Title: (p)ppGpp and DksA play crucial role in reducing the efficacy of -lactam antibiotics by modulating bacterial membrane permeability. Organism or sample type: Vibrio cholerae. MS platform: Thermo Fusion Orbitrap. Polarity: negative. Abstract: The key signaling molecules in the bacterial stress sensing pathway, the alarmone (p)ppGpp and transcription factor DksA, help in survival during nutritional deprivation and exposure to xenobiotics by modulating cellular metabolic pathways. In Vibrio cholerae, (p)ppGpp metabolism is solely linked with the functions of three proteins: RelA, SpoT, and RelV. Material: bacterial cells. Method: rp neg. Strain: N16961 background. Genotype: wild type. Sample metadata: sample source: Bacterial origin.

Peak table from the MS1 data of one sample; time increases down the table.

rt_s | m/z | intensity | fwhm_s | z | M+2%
650 | 551.0326 | 8.1e3 | 71 | - | -
650 | 533.0052 | 7.9e3 | 7 | - | -
650 | 131.0712 | 7.5e3 | 76 | - | -
650 | 399.0260 | 6.9e3 | 21 | - | -
650 | 746.4334 | 5.7e3 | 11 | - | -
650 | 461.0046 | 5.6e3 | 18 | - | -
650 | 356.9983 | 5.5e3 | 14 | - | -
652 | 549.2450 | 2.5e4 | 9 | - | -
652 | 749.4726 | 1.9e4 | 12 | 1 | -
652 | 890.4395 | 1.2e4 | 12 | 1 | -
652 | 816.4343 | 1.2e4 | 12 | 1 | -
652 | 407.2206 | 1.1e4 | 27 | - | -
652 | 581.5264 | 1.1e4 | 11 | - | -
652 | 569.0232 | 8.5e3 | 21 | - | -
652 | 204.9930 | 8.3e3 | 59 | - | -
652 | 531.0087 | 7.5e3 | 12 | - | -
652 | 447.0075 | 7.3e3 | 46 | - | -
652 | 565.0116 | 7.2e3 | 11 | - | -
652 | 406.9953 | 6.2e3 | 16 | - | -
652 | 884.4222 | 6.1e3 | 7 | - | -
652 | 701.0231 | 5.0e3 | 21 | - | -
654 | 715.5119 | 3.1e4 | 18 | - | -
654 | 744.4361 | 2.1e4 | 16 | - | -
654 | 91.0139 | 1.4e4 | 27 | - | -
654 | 341.2698 | 1.1e4 | 12 | - | -
654 | 771.4554 | 1.0e4 | 14 | - | -
654 | 662.4774 | 1.0e4 | 14 | - | -
654 | 812.4231 | 9.6e3 | 9 | - | -
654 | 279.0071 | 9.4e3 | 99 | - | -
654 | 90.9939 | 7.5e3 | 25 | - | -
654 | 617.4192 | 7.4e3 | 21 | - | -
654 | 371.0146 | 7.2e3 | 25 | - | -
654 | 419.0324 | 7.2e3 | 57 | - | -
654 | 464.9981 | 6.6e3 | 11 | - | -
654 | 420.9919 | 6.4e3 | 37 | - | -
654 | 617.0042 | 6.4e3 | 11 | - | -
654 | 257.0055 | 6.3e3 | 19 | - | -
654 | 413.0052 | 5.6e3 | 11 | - | -
654 | 543.0079 | 5.6e3 | 12 | - | -
654 | 633.0357 | 5.5e3 | 21 | - | -
654 | 389.0052 | 5.5e3 | 11 | - | -
654 | 148.9496 | 5.4e3 | 14 | - | -
654 | 615.0453 | 5.0e3 | 16 | - | -
656 | 606.4140 | 1.6e4 | 7 | - | -
656 | 337.0292 | 1.4e4 | 46 | - | -
656 | 250.9951 | 1.3e4 | 27 | - | -
656 | 786.4623 | 1.2e4 | 14 | - | -
656 | 335.0138 | 1.1e4 | 92 | - | -
656 | 218.9886 | 9.5e3 | 28 | - | -
656 | 269.0057 | 8.9e3 | 60 | - | -
656 | 615.0082 | 8.0e3 | 12 | - | -
656 | 397.0104 | 7.5e3 | 25 | - | -
656 | 581.0227 | 7.4e3 | 51 | - | -
656 | 469.0105 | 5.3e3 | 11 | - | -
656 | 329.0037 | 5.3e3 | 18 | - | -
656 | 274.9962 | 5.3e3 | 30 | - | -
656 | 207.1027 | 5.3e3 | 9 | - | -
656 | 645.0184 | 5.1e3 | 18 | - | -
656 | 482.9887 | 4.8e3 | 11 | - | -
656 | 581.0055 | 4.7e3 | 14 | - | -
657 | 675.5684 | 2.7e4 | 12 | 1 | -
657 | 676.4562 | 2.5e4 | 9 | - | -
657 | 651.5688 | 2.2e4 | 18 | 1 | -
657 | 309.2439 | 2.2e4 | 9 | - | -
657 | 257.2124 | 1.8e4 | 12 | - | -
657 | 633.4506 | 1.7e4 | 23 | - | -
657 | 368.9995 | 1.3e4 | 92 | - | -
657 | 810.5271 | 1.3e4 | 16 | - | -
657 | 786.5179 | 1.1e4 | 18 | - | -
657 | 91.0142 | 1.0e4 | 7 | - | -
657 | 338.9886 | 1.0e4 | 107 | - | -
657 | 417.0167 | 8.9e3 | 20 | - | -
657 | 481.0123 | 7.7e3 | 12 | - | -
657 | 252.9906 | 7.3e3 | 25 | - | -
657 | 202.9937 | 6.9e3 | 35 | - | -
657 | 389.2101 | 5.9e3 | 18 | - | -
657 | 221.0043 | 5.1e3 | 28 | - | -
657 | 631.0026 | 4.6e3 | 18 | - | -
659 | 378.1568 | 2.1e4 | 7 | - | -
659 | 429.1541 | 1.8e4 | 7 | - | -
659 | 143.0349 | 5.5e3 | 14 | - | -
659 | 497.0240 | 4.7e3 | 12 | - | -
661 | 369.3008 | 1.4e4 | 19 | - | -
663 | 328.1919 | 2.7e4 | 16 | - | -
663 | 573.3319 | 1.7e4 | 9 | - | -
663 | 326.1329 | 6.3e3 | 7 | - | -
664 | 800.4527 | 1.7e4 | 7 | - | -
664 | 325.1229 | 1.7e4 | 14 | - | -
664 | 331.0019 | 5.4e3 | 11 | - | -
666 | 455.1422 | 2.3e4 | 19 | 1 | -
666 | 81.4214 | 1.2e4 | 11 | - | -
666 | 410.2356 | 7.3e3 | 12 | - | -
668 | 326.7512 | 2.8e4 | 19 | - | -
668 | 323.6289 | 2.7e4 | 19 | - | -
668 | 673.3581 | 2.3e4 | 14 | 1 | -
668 | 529.1466 | 2.1e4 | 21 | 1 | -
668 | 323.6350 | 1.8e4 | 14 | - | -
668 | 651.3760 | 1.5e4 | 11 | - | -
668 | 341.1793 | 1.5e4 | 16 | - | -
668 | 439.1646 | 1.2e4 | 19 | - | -
668 | 741.3455 | 8.5e3 | 11 | - | -
668 | 597.1342 | 7.9e3 | 12 | - | -
668 | 826.4836 | 7.4e3 | 28 | - | -
668 | 507.1522 | 6.1e3 | 12 | - | -
668 | 478.1490 | 5.2e3 | 11 | - | -
670 | 678.4721 | 3.3e4 | 9 | 1 | -
670 | 325.1097 | 2.7e4 | 11 | 1 | -
670 | 326.7450 | 1.7e4 | 14 | - | -
670 | 451.1303 | 1.0e4 | 14 | - | -
670 | 409.1457 | 6.5e3 | 12 | - | -
672 | 337.2751 | 2.6e4 | 11 | - | -
673 | 369.2202 | 2.5e4 | 5 | - | -
673 | 666.0603 | 2.0e4 | 18 | 1 | -
673 | 578.2215 | 9.9e3 | 12 | - | -
673 | 523.1295 | 8.4e3 | 16 | - | -
673 | 314.9882 | 7.8e3 | 51 | - | -
673 | 174.9987 | 7.5e3 | 55 | - | -
675 | 305.0233 | 1.6e4 | 66 | - | -
675 | 495.2730 | 1.2e4 | 7 | - | -
675 | 533.0051 | 7.9e3 | 18 | - | -
675 | 152.9968 | 7.2e3 | 55 | - | -
677 | 349.2417 | 3.4e4 | 12 | 1 | -
677 | 187.9418 | 2.7e4 | 64 | - | -
677 | 785.4591 | 2.4e4 | 21 | - | -
677 | 720.4810 | 2.3e4 | 16 | - | -
677 | 726.4333 | 1.5e4 | 11 | - | -
677 | 191.0137 | 1.4e4 | 91 | - | -
677 | 730.5032 | 1.3e4 | 23 | - | -
677 | 232.9319 | 1.2e4 | 62 | - | -
677 | 320.9983 | 1.2e4 | 66 | - | -
677 | 334.9936 | 1.1e4 | 32 | - | -
677 | 284.9969 | 1.1e4 | 43 | - | -
677 | 749.4719 | 9.4e3 | 20 | - | -
677 | 268.9858 | 9.4e3 | 55 | - | -
677 | 233.0044 | 9.2e3 | 64 | - | -
677 | 211.0000 | 8.9e3 | 34 | - | -
677 | 272.9806 | 8.5e3 | 41 | - | -
677 | 890.4391 | 8.1e3 | 12 | - | -
677 | 131.0348 | 8.0e3 | 85 | - | -
677 | 643.4345 | 7.9e3 | 18 | - | -
677 | 515.0144 | 6.8e3 | 82 | - | -
677 | 231.0060 | 6.7e3 | 18 | - | -
677 | 411.0074 | 6.6e3 | 12 | - | -
677 | 415.0210 | 6.5e3 | 30 | - | -
677 | 810.5279 | 6.5e3 | 16 | - | -
677 | 394.9949 | 6.0e3 | 48 | - | -
677 | 388.9856 | 6.0e3 | 7 | - | -
677 | 633.0361 | 5.8e3 | 16 | - | -
677 | 317.0231 | 5.5e3 | 34 | - | -
677 | 533.0414 | 5.4e3 | 21 | - | -
679 | 822.4521 | 2.8e4 | 18 | 1 | -
679 | 273.0169 | 2.7e4 | 94 | - | -
679 | 455.0134 | 1.5e4 | 46 | - | -
679 | 775.5495 | 1.4e4 | 46 | - | -
679 | 307.1951 | 1.3e4 | 9 | - | -
679 | 218.9885 | 1.3e4 | 11 | - | -
679 | 319.0026 | 1.3e4 | 43 | - | -
679 | 141.0556 | 1.2e4 | 112 | - | -
679 | 401.0055 | 1.1e4 | 101 | - | -
679 | 332.9981 | 1.1e4 | 110 | - | -
679 | 385.0104 | 1.0e4 | 39 | - | -
679 | 739.4535 | 9.6e3 | 30 | - | -
679 | 583.0390 | 8.6e3 | 16 | - | -
679 | 90.9952 | 8.6e3 | 46 | - | -
679 | 365.0041 | 8.3e3 | 62 | - | -
679 | 319.0387 | 7.8e3 | 68 | - | -
679 | 433.0115 | 7.7e3 | 37 | - | -
679 | 342.9999 | 7.6e3 | 53 | - | -
679 | 531.0088 | 6.8e3 | 30 | - | -
679 | 186.9988 | 6.6e3 | 37 | - | -
679 | 445.0114 | 6.6e3 | 18 | - | -
679 | 361.0101 | 6.4e3 | 34 | - | -
679 | 579.0275 | 6.4e3 | 14 | - | -
679 | 531.0262 | 6.2e3 | 21 | - | -
679 | 317.0031 | 5.7e3 | 16 | - | -
680 | 183.0662 | 3.5e4 | 133 | - | -
680 | 659.5138 | 3.0e4 | 12 | 1 | -
680 | 223.0200 | 1.9e4 | 43 | - | -
680 | 294.9824 | 1.5e4 | 78 | - | -
680 | 387.0261 | 1.5e4 | 43 | - | -
680 | 251.0927 | 1.4e4 | 34 | - | -
680 | 505.3325 | 1.3e4 | 18 | - | -
680 | 255.0263 | 1.3e4 | 41 | - | -
680 | 139.0763 | 1.3e4 | 50 | - | -
680 | 353.0043 | 1.3e4 | 123 | - | -
680 | 162.9987 | 1.2e4 | 107 | - | -
680 | 94.9948 | 1.1e4 | 117 | - | -
680 | 303.0074 | 1.1e4 | 50 | - | -
680 | 283.0013 | 1.1e4 | 59 | - | -
680 | 449.0231 | 1.0e4 | 28 | - | -
680 | 114.9896 | 9.9e3 | 46 | - | -
680 | 200.9981 | 9.9e3 | 105 | - | -
680 | 286.9964 | 9.8e3 | 77 | - | -
680 | 188.9980 | 8.9e3 | 94 | - | -
680 | 238.9950 | 8.3e3 | 98 | - | -
680 | 287.0327 | 8.1e3 | 36 | - | -
680 | 148.9187 | 7.8e3 | 108 | - | -
680 | 302.9874 | 7.5e3 | 80 | - | -
680 | 382.9949 | 7.4e3 | 20 | - | -
680 | 324.9913 | 7.2e3 | 32 | - | -
680 | 465.0178 | 7.1e3 | 87 | - | -
680 | 432.9919 | 6.7e3 | 21 | - | -
680 | 144.0665 | 6.4e3 | 80 | - | -
680 | 274.9961 | 6.4e3 | 20 | - | -
680 | 325.0094 | 6.2e3 | 16 | - | -
680 | 265.0107 | 5.7e3 | 18 | - | -
680 | 220.9844 | 5.2e3 | 32 | - | -
682 | 674.4764 | 3.5e4 | 21 | 1 | -
682 | 759.5177 | 2.0e4 | 39 | - | -
682 | 405.1930 | 1.9e4 | 7 | - | -
682 | 159.0074 | 1.7e4 | 91 | - | -
682 | 704.4878 | 1.5e4 | 11 | - | -
682 | 192.9893 | 1.4e4 | 103 | - | -
682 | 744.4355 | 1.3e4 | 18 | - | -
682 | 689.4966 | 1.3e4 | 20 | - | -
682 | 254.9899 | 1.2e4 | 78 | - | -
682 | 681.4957 | 1.1e4 | 12 | - | -
682 | 372.9906 | 9.2e3 | 28 | - | -
682 | 271.0012 | 9.1e3 | 52 | - | -
682 | 383.0149 | 8.1e3 | 60 | - | -
682 | 301.0120 | 7.9e3 | 64 | - | -
682 | 289.0082 | 7.7e3 | 87 | - | -
682 | 227.0113 | 7.6e3 | 68 | - | -
682 | 499.0201 | 7.3e3 | 75 | - | -
682 | 816.4352 | 7.3e3 | 14 | - | -
682 | 563.0322 | 7.1e3 | 16 | - | -
682 | 497.0238 | 7.0e3 | 12 | - | -
682 | 502.9950 | 6.9e3 | 32 | - | -
682 | 540.9916 | 6.8e3 | 9 | - | -
682 | 92.0076 | 6.6e3 | 64 | - | -
682 | 420.9919 | 6.0e3 | 20 | - | -
684 | 390.3146 | 1.4e4 | 5 | - | -
684 | 170.9874 | 9.7e3 | 103 | - | -
684 | 333.0181 | 8.8e3 | 92 | - | -
684 | 351.2003 | 8.3e3 | 28 | - | -
684 | 224.9957 | 8.2e3 | 84 | - | -
684 | 347.0135 | 6.4e3 | 32 | - | -
684 | 464.9980 | 6.4e3 | 34 | - | -
684 | 499.0026 | 6.1e3 | 50 | - | -
684 | 416.9990 | 5.5e3 | 14 | - | -
684 | 597.0178 | 5.5e3 | 11 | - | -
686 | 309.2440 | 2.4e4 | 11 | - | -
686 | 619.2479 | 2.3e4 | 9 | - | -
686 | 339.2740 | 2.1e4 | 16 | - | -
686 | 269.2124 | 7.3e3 | 11 | - | -
686 | 447.0076 | 6.1e3 | 21 | - | -
686 | 563.0147 | 6.1e3 | 12 | - | -
688 | 662.4770 | 7.2e3 | 14 | - | -
688 | 702.3929 | 6.9e3 | 12 | - | -
688 | 127.0147 | 6.6e3 | 51 | - | -
688 | 651.0263 | 6.5e3 | 28 | - | -
688 | 287.0126 | 6.5e3 | 7 | - | -
689 | 183.0116 | 7.0e3 | 11 | - | -
691 | 339.1220 | 2.5e4 | 14 | - | -
691 | 465.3046 | 1.9e4 | 27 | 1 | -
691 | 129.9362 | 1.9e4 | 52 | - | -
691 | 453.1804 | 1.8e4 | 18 | 1 | -
691 | 685.4818 | 1.4e4 | 39 | - | -
691 | 521.1680 | 1.2e4 | 14 | - | -
691 | 679.4074 | 1.2e4 | 11 | - | -
691 | 236.9993 | 8.3e3 | 91 | - | -
691 | 776.5530 | 7.2e3 | 34 | - | -
691 | 367.0199 | 7.2e3 | 59 | - | -
691 | 339.0083 | 6.0e3 | 14 | - | -
693 | 543.1625 | 3.5e4 | 20 | 1 | -
693 | 435.2518 | 2.3e4 | 7 | - | -
693 | 340.8689 | 2.2e4 | 11 | - | -
693 | 173.9261 | 2.1e4 | 61 | - | -
693 | 745.5575 | 1.8e4 | 37 | - | -
693 | 701.3893 | 1.7e4 | 12 | - | -
693 | 114.9339 | 1.6e4 | 59 | - | -
693 | 465.1461 | 1.6e4 | 16 | - | -
693 | 815.5065 | 1.5e4 | 39 | - | -
693 | 730.5400 | 1.3e4 | 32 | 1 | -
693 | 339.1420 | 1.1e4 | 14 | - | -
693 | 611.1498 | 1.1e4 | 16 | - | -
693 | 355.1949 | 9.0e3 | 16 | - | -
693 | 344.9791 | 7.6e3 | 62 | - | -
693 | 770.4957 | 7.5e3 | 20 | - | -
693 | 348.9928 | 7.3e3 | 77 | - | -
693 | 468.9925 | 7.2e3 | 9 | - | -
693 | 318.9825 | 7.1e3 | 23 | - | -
693 | 617.4194 | 6.6e3 | 18 | - | -
695 | 537.1455 | 3.2e4 | 15 | 1 | -
695 | 337.5434 | 2.1e4 | 11 | - | -
695 | 146.9232 | 2.1e4 | 69 | - | -
695 | 605.1330 | 1.4e4 | 18 | - | -
695 | 351.0090 | 1.2e4 | 71 | - | -
695 | 218.9887 | 1.1e4 | 20 | - | -
695 | 133.9234 | 1.1e4 | 61 | - | -
695 | 354.2192 | 1.1e4 | 55 | - | -
695 | 647.4565 | 9.9e3 | 27 | - | -
695 | 230.9863 | 9.0e3 | 55 | - | -
695 | 288.9919 | 8.9e3 | 60 | - | -
695 | 533.1336 | 8.6e3 | 14 | - | -
695 | 423.1614 | 8.6e3 | 12 | - | -
695 | 673.1202 | 8.4e3 | 16 | - | -
695 | 492.1652 | 7.1e3 | 9 | - | -
695 | 677.5839 | 5.2e3 | 20 | - | -
696 | 339.2790 | 1.8e4 | 18 | - | -
696 | 127.0011 | 1.1e4 | 105 | - | -
696 | 133.0080 | 7.3e3 | 32 | - | -
696 | 145.9235 | 7.0e3 | 27 | - | -
698 | 591.4131 | 2.6e4 | 7 | - | -
698 | 367.2312 | 2.2e4 | 21 | - | -
698 | 382.1455 | 1.7e4 | 7 | - | -
698 | 245.0018 | 1.4e4 | 55 | - | -
698 | 564.3938 | 1.3e4 | 7 | - | -
698 | 702.4722 | 1.3e4 | 29 | - | -
698 | 190.9937 | 9.2e3 | 105 | - | -
698 | 158.0821 | 7.3e3 | 89 | - | -
700 | 101.9336 | 3.5e4 | 57 | - | -
700 | 99.9256 | 3.5e4 | 52 | - | -
700 | 192.9288 | 2.7e4 | 85 | - | -
700 | 645.2636 | 1.9e4 | 9 | - | -
700 | 168.9893 | 1.7e4 | 128 | - | -
700 | 98.9390 | 1.6e4 | 46 | - | -
700 | 132.9424 | 1.1e4 | 50 | - | -
700 | 222.9836 | 1.1e4 | 66 | - | -
700 | 118.9267 | 9.9e3 | 68 | - | -
700 | 386.9899 | 9.8e3 | 107 | - | -
700 | 304.9868 | 9.8e3 | 96 | - | -
700 | 92.0076 | 7.2e3 | 9 | - | -
700 | 137.0355 | 7.0e3 | 21 | - | -
700 | 128.9967 | 7.0e3 | 83 | - | -
702 | 113.9261 | 2.8e4 | 55 | - | -
702 | 130.9835 | 2.8e4 | 82 | - | -
702 | 128.9496 | 2.0e4 | 27 | - | -
702 | 639.2469 | 1.3e4 | 7 | - | -
702 | 114.9897 | 1.2e4 | 52 | - | -
702 | 218.9884 | 1.1e4 | 7 | - | -
702 | 118.9924 | 1.1e4 | 69 | - | -
702 | 212.9956 | 1.1e4 | 62 | - | -
702 | 224.9992 | 7.5e3 | 34 | - | -
702 | 356.9992 | 7.0e3 | 13 | - | -
702 | 417.0166 | 7.0e3 | 14 | - | -
702 | 242.9862 | 6.3e3 | 14 | - | -
703 | 117.9189 | 1.6e4 | 52 | - | -
703 | 286.9700 | 1.1e4 | 38 | - | -
703 | 719.4867 | 1.1e4 | 20 | - | -
703 | 846.4820 | 1.0e4 | 9 | - | -
703 | 150.9986 | 9.7e3 | 85 | - | -
703 | 260.9023 | 9.0e3 | 32 | - | -
703 | 102.9318 | 8.8e3 | 59 | - | -
703 | 387.1146 | 8.6e3 | 103 | - | -
703 | 322.8870 | 8.1e3 | 30 | - | -
705 | 480.3099 | 3.2e4 | 9 | - | -
705 | 180.9893 | 1.7e4 | 126 | - | -
705 | 194.9243 | 1.3e4 | 68 | - | -
705 | 91.0141 | 1.2e4 | 23 | - | -
705 | 198.9316 | 1.2e4 | 41 | - | -
705 | 455.1423 | 1.2e4 | 23 | - | -
705 | 719.5332 | 1.2e4 | 21 | - | -
705 | 760.5206 | 9.9e3 | 37 | - | -
705 | 272.9591 | 8.8e3 | 34 | - | -
705 | 128.8779 | 8.4e3 | 36 | - | -
705 | 136.9322 | 7.9e3 | 29 | - | -
705 | 523.1298 | 7.0e3 | 7 | - | -
707 | 178.9489 | 3.0e4 | 45 | - | -
707 | 170.8708 | 2.6e4 | 36 | - | -
707 | 216.9372 | 1.9e4 | 32 | - | -
707 | 704.4879 | 1.7e4 | 14 | - | -
707 | 207.8367 | 1.6e4 | 23 | - | -
707 | 278.9078 | 1.4e4 | 23 | - | -
707 | 486.8819 | 1.1e4 | 18 | - | -
707 | 441.1267 | 1.1e4 | 32 | - | -
707 | 272.9805 | 1.0e4 | 27 | - | -
707 | 212.9792 | 9.5e3 | 61 | - | -
707 | 246.9366 | 9.4e3 | 34 | - | -
707 | 509.1141 | 9.1e3 | 11 | - | -
707 | 262.9924 | 9.0e3 | 96 | - | -
707 | 430.9286 | 9.0e3 | 48 | - | -
707 | 308.9071 | 8.7e3 | 27 | - | -
707 | 260.9164 | 8.7e3 | 38 | - | -
707 | 292.9869 | 8.1e3 | 46 | - | -
707 | 189.9315 | 7.9e3 | 45 | - | -
707 | 243.8899 | 7.8e3 | 27 | - | -
707 | 158.8466 | 7.6e3 | 7 | - | -
707 | 136.8915 | 7.1e3 | 16 | - | -
709 | 424.9115 | 2.6e4 | 29 | - | -
709 | 148.9496 | 2.4e4 | 41 | - | -
709 | 159.9792 | 2.3e4 | 69 | - | -
709 | 638.8348 | 2.1e4 | 20 | - | -
709 | 502.8597 | 2.0e4 | 21 | - | -
709 | 218.9824 | 1.6e4 | 30 | - | -
709 | 370.8869 | 1.6e4 | 37 | - | -
709 | 205.8397 | 1.5e4 | 23 | - | -
709 | 279.8668 | 1.2e4 | 23 | - | -
709 | 119.9074 | 1.2e4 | 30 | - | -
709 | 432.8572 | 1.0e4 | 14 | - | -
709 | 296.8824 | 9.7e3 | 22 | - | -
709 | 346.8952 | 9.5e3 | 23 | - | -
709 | 441.8925 | 8.8e3 | 20 | - | -
709 | 354.9574 | 8.4e3 | 30 | - | -
709 | 203.8863 | 7.3e3 | 9 | - | -
711 | 356.9241 | 3.0e4 | 27 | - | -
711 | 164.8361 | 2.6e4 | 27 | - | -
711 | 294.8853 | 2.4e4 | 21 | - | -
711 | 457.8794 | 2.2e4 | 29 | - | -
711 | 302.8994 | 1.9e4 | 28 | - | -
